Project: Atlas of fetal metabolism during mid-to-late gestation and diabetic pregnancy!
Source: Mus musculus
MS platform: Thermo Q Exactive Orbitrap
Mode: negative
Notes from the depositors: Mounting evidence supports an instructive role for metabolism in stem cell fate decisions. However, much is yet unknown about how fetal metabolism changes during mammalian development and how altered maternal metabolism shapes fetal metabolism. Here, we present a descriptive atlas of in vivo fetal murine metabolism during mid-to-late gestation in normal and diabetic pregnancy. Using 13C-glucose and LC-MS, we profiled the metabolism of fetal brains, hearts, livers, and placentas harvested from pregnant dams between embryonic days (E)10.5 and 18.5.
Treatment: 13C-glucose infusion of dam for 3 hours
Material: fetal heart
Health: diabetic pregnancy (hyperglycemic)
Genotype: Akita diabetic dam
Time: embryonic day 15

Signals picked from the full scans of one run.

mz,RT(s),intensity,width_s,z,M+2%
112.9347,1352,1.8e4,170,-,-
109.0395,1352,1.5e4,248,-,-
192.9282,1352,1.1e4,150,-,-
160.9350,1352,1.1e4,316,-,-
125.0344,1352,1.1e4,125,-,-
214.9102,1352,1.0e4,185,-,-
76.9900,1352,9.8e3,188,-,-
87.0187,1352,9.7e3,66,-,-
190.9179,1356,6.6e4,241,-,-
114.9504,1356,5.8e4,244,-,-
148.9607,1356,4.2e4,252,-,-
168.9478,1356,2.4e4,315,-,-
362.8534,1356,1.3e4,52,-,-
198.9170,1356,1.2e4,188,-,-
140.9644,1359,1.0e5,329,-,-
180.9572,1359,6.8e4,336,-,-
246.9295,1359,4.8e4,333,-,-
284.0485,1359,2.8e4,226,-,-
240.0220,1359,2.7e4,233,-,-
268.0710,1359,2.5e4,286,-,-
158.9749,1359,2.3e4,326,-,-
266.0380,1359,2.0e4,296,-,-
350.0200,1359,1.5e4,240,-,-
200.9323,1359,1.4e4,322,-,-
113.0344,1359,1.2e4,396,-,-
171.0191,1359,9.3e3,344,-,-
182.9305,1363,4.7e4,44,-,-
305.9941,1363,4.5e4,293,-,-
371.9653,1363,2.3e4,93,-,-
79.9556,1363,1.9e4,45,-,-
104.0525,1363,1.1e4,229,-,-
411.9579,1366,1.7e4,61,-,-
415.9916,1366,1.3e4,325,-,-
350.8693,1366,1.2e4,27,-,-
115.0501,1366,1.2e4,580,-,-
394.8493,1366,1.2e4,31,-,-
290.0164,1366,1.1e4,315,-,-
356.0007,1366,1.0e4,37,-,-
314.8858,1369,1.1e5,342,-,-
290.0290,1369,9.4e4,51,-,-
312.0109,1369,7.6e4,37,-,-
312.9143,1369,2.2e4,34,-,-
409.1662,1369,1.7e4,20,-,-
288.2542,1369,1.7e4,20,-,-
166.0295,1369,1.6e4,212,-,-
94.9690,1369,1.6e4,111,-,-
388.8912,1369,1.1e4,26,-,-
339.1994,1373,1.1e5,20,1,-
292.1917,1373,1.0e5,23,1,-
182.9552,1373,7.6e4,61,-,-
332.8960,1373,5.2e4,324,-,-
276.1966,1373,5.0e4,23,-,-
264.1603,1373,3.7e4,27,-,-
305.2154,1373,3.5e4,23,-,-
235.1333,1373,3.0e4,23,-,-
117.9274,1373,2.5e4,26,-,-
520.8092,1373,1.9e4,33,-,-
436.8263,1373,1.9e4,23,-,-
327.9845,1373,1.7e4,47,-,-
272.9219,1373,1.6e4,33,-,-
547.9541,1373,1.5e4,27,-,-
166.0458,1373,1.4e4,40,-,-
319.2308,1373,1.4e4,16,-,-
234.1494,1373,1.3e4,20,-,-
274.1812,1373,1.3e4,16,-,-
207.0496,1373,1.1e4,87,-,-
355.1871,1373,9.9e3,20,-,-
417.9750,1373,8.9e3,20,-,-
328.9247,1376,2.3e5,342,1,11
297.1527,1376,2.2e5,23,1,5
235.1209,1376,1.7e5,23,1,-
406.9018,1376,1.3e5,40,1,11
207.0113,1376,6.8e4,23,-,-
221.1540,1376,5.8e4,23,-,-
392.8630,1376,5.5e4,30,1,-
277.1841,1376,5.4e4,23,-,-
291.1999,1376,4.9e4,23,-,-
134.9719,1376,4.7e4,76,-,-
414.8447,1376,4.5e4,40,-,-
272.0185,1376,3.8e4,40,-,-
253.1442,1376,3.1e4,23,-,-
79.9556,1376,2.8e4,84,-,-
525.9726,1376,1.8e4,40,-,-
395.1503,1376,1.7e4,20,-,-
361.2595,1376,1.2e4,20,-,-
251.0398,1376,1.1e4,75,-,-
172.9918,1376,9.8e3,73,-,-
116.9386,1376,9.1e3,54,-,-
194.9050,1379,2.1e5,33,-,-
154.9462,1379,1.1e5,37,-,-
232.9241,1379,9.5e4,30,-,-
235.1810,1379,9.2e4,23,-,-
173.9565,1379,8.7e4,33,1,-
189.1308,1379,5.3e4,20,-,-
174.9537,1379,5.3e4,33,-,-
247.1813,1379,4.8e4,20,-,-
148.9514,1379,4.4e4,20,-,-
377.9826,1379,3.4e4,33,-,-
195.9050,1379,2.8e4,33,-,-
272.8830,1379,2.7e4,30,-,-
